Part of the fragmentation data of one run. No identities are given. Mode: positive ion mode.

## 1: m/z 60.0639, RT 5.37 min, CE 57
{"data": [[60.0639, 100], [56.1224, 1], [51.8439, 1]]}

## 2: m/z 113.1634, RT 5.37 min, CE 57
{"data": [[96.0884, 100], [68.0572, 25], [99.9407, 20], [59.9053, 20]]}

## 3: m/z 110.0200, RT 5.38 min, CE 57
{"data": [[87.0041, 100], [77.9987, 22], [54.9719, 12]]}

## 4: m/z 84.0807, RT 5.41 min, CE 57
{"data": [[84.0808, 100], [56.0495, 86]]}

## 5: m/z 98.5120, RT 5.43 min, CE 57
{"data": [[72.9371, 100], [56.9425, 99], [90.9475, 52], [55.9346, 35], [87.0038, 31], [81.0445, 17]]}

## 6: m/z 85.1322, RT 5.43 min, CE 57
{"data": [[68.1295, 100], [66.1154, 85], [85.1321, 49], [74.2380, 1], [73.6265, 1], [74.1173, 1]]}

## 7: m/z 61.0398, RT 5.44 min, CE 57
{"data": [[61.0398, 100]]}

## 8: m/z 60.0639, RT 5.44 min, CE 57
{"data": [[60.0639, 100], [60.0446, 88], [60.0581, 30]]}

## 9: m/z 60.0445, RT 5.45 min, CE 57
{"data": [[60.0446, 100], [54.3907, 2]]}

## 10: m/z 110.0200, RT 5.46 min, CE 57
{"data": [[87.0040, 100], [77.9987, 15], [60.9812, 14]]}

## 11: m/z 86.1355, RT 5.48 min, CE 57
{"data": [[69.0700, 100], [58.0652, 58]]}

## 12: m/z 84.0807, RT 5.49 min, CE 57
{"data": [[84.0810, 100], [56.0497, 62]]}

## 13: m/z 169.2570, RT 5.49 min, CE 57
{"data": [[55.9347, 100], [128.9506, 97], [92.9466, 84], [98.0373, 66]]}

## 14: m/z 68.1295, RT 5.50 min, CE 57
{"data": [[66.1154, 100], [68.1295, 3]]}

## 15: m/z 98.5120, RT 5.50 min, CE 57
{"data": [[56.9424, 100], [72.9372, 94], [90.9476, 52], [55.9347, 38], [87.0040, 26], [83.9881, 16]]}

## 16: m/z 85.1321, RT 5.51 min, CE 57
{"data": [[68.1295, 100], [66.1154, 87], [85.1322, 47]]}

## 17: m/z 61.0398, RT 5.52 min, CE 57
{"data": [[61.0398, 100], [52.4684, 2]]}

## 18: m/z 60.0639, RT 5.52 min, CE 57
{"data": [[60.0639, 100], [57.3165, 1]]}

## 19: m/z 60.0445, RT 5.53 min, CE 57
{"data": [[60.0445, 100], [50.9146, 2]]}

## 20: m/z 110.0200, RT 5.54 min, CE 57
{"data": [[87.0040, 100], [98.8092, 16], [66.1682, 15], [72.3430, 15]]}

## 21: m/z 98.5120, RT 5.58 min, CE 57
{"data": [[56.9424, 100], [72.9370, 68], [90.9479, 35], [87.0042, 34], [55.9346, 29], [81.0445, 18], [57.9352, 17]]}

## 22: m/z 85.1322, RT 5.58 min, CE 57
{"data": [[68.1295, 100], [66.1154, 85], [85.1322, 47]]}

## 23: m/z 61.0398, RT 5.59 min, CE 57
{"data": [[61.0398, 100], [61.0609, 3], [61.0843, 3]]}

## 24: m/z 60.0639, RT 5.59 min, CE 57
{"data": [[60.0639, 100], [51.8697, 1]]}

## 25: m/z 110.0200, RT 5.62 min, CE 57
{"data": [[87.0042, 100], [100.1989, 19], [57.1143, 18]]}

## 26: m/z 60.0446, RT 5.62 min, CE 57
{"data": [[60.0639, 100], [60.0446, 61], [60.0575, 28]]}

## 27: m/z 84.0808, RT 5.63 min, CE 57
{"data": [[84.0806, 100], [56.0497, 54]]}

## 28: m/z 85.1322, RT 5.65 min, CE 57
{"data": [[68.1295, 100], [66.1154, 92], [85.1322, 46], [53.7727, 1]]}

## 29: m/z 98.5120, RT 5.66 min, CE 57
{"data": [[56.9425, 100], [72.9372, 80], [55.9348, 32], [90.9478, 31], [87.0044, 19], [87.8696, 19]]}

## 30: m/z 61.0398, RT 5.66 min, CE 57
{"data": [[61.0398, 100], [56.1219, 2]]}

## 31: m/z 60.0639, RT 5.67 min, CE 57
{"data": [[60.0639, 100], [60.0446, 61], [60.0576, 28]]}

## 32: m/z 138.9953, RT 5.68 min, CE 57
{"data": [[56.9423, 100], [72.9371, 99], [130.2292, 52], [80.5800, 44], [105.6656, 38]]}

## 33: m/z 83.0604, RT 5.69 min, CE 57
{"data": [[83.0604, 100], [56.0500, 3]]}

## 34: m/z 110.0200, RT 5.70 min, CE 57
{"data": [[87.0038, 100], [83.9852, 40], [50.9666, 38], [90.0835, 32]]}

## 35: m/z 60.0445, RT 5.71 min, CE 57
{"data": [[60.0639, 100], [60.0446, 59], [60.0576, 24]]}

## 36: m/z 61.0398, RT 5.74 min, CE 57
{"data": [[61.0398, 100]]}

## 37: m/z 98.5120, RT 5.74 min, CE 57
{"data": [[56.9423, 100], [72.9371, 85], [90.9476, 39], [55.9346, 32], [81.0341, 18], [80.9377, 17], [56.9085, 17]]}

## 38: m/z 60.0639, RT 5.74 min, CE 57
{"data": [[60.0639, 100], [51.0318, 1]]}

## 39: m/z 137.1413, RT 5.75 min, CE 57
{"data": [[77.1091, 100], [119.1305, 11], [96.1241, 6], [83.8812, 5], [62.9354, 5]]}

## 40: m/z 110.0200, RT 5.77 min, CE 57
{"data": [[87.0040, 100], [65.9951, 31]]}

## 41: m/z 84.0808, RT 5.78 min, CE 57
{"data": [[84.0808, 100], [56.0497, 73]]}

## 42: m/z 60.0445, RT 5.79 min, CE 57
{"data": [[60.0446, 100], [60.0638, 79], [60.0555, 61], [60.0809, 14]]}

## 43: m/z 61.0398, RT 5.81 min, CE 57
{"data": [[61.0398, 100]]}

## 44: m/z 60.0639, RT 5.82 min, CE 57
{"data": [[60.0639, 100], [54.3287, 1]]}

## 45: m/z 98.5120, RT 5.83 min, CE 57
{"data": [[56.9423, 100], [72.9372, 81], [87.0038, 37], [55.9346, 33], [90.9478, 27], [70.9868, 19]]}

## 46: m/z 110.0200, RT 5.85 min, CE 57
{"data": [[87.0038, 100], [55.9568, 35], [82.5953, 34], [78.6448, 33], [64.5183, 33]]}

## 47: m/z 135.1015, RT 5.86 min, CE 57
{"data": [[73.0648, 100]]}

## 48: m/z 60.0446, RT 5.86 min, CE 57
{"data": [[60.0446, 100], [52.8155, 2]]}

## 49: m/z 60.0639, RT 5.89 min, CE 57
{"data": [[60.0639, 100], [60.0446, 47], [60.0558, 36], [60.0577, 18], [60.0841, 2]]}

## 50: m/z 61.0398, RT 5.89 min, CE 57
{"data": [[61.0398, 100]]}

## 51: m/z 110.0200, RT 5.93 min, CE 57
{"data": [[87.0041, 100], [56.7171, 42], [106.7564, 32], [50.1787, 32], [60.4996, 30]]}

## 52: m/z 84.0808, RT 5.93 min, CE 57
{"data": [[84.0809, 100], [56.0497, 45]]}

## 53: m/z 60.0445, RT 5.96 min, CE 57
{"data": [[60.0638, 100], [60.0446, 51], [60.0558, 36], [60.0577, 15]]}

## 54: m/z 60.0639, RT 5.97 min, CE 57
{"data": [[60.0638, 100], [50.8885, 1], [55.7707, 1]]}

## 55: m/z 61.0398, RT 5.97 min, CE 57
{"data": [[61.0398, 100], [51.7279, 3]]}

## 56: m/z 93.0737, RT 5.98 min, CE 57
{"data": [[81.9233, 100], [73.1748, 89], [54.6653, 88], [64.3545, 82], [68.4892, 79]]}

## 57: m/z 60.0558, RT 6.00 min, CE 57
{"data": [[60.0638, 100], [60.0445, 44], [60.0558, 44]]}

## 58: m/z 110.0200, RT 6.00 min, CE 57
{"data": [[87.0043, 100], [68.7483, 96], [96.2201, 91], [69.9285, 86]]}

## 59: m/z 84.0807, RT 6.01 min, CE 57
{"data": [[84.0809, 100], [56.0497, 67]]}

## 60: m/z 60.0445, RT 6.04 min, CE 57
{"data": [[60.0446, 100], [53.5982, 3]]}

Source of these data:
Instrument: Thermo Q Exactive HF hybrid Orbitrap
Sample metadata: run type: blank
Project: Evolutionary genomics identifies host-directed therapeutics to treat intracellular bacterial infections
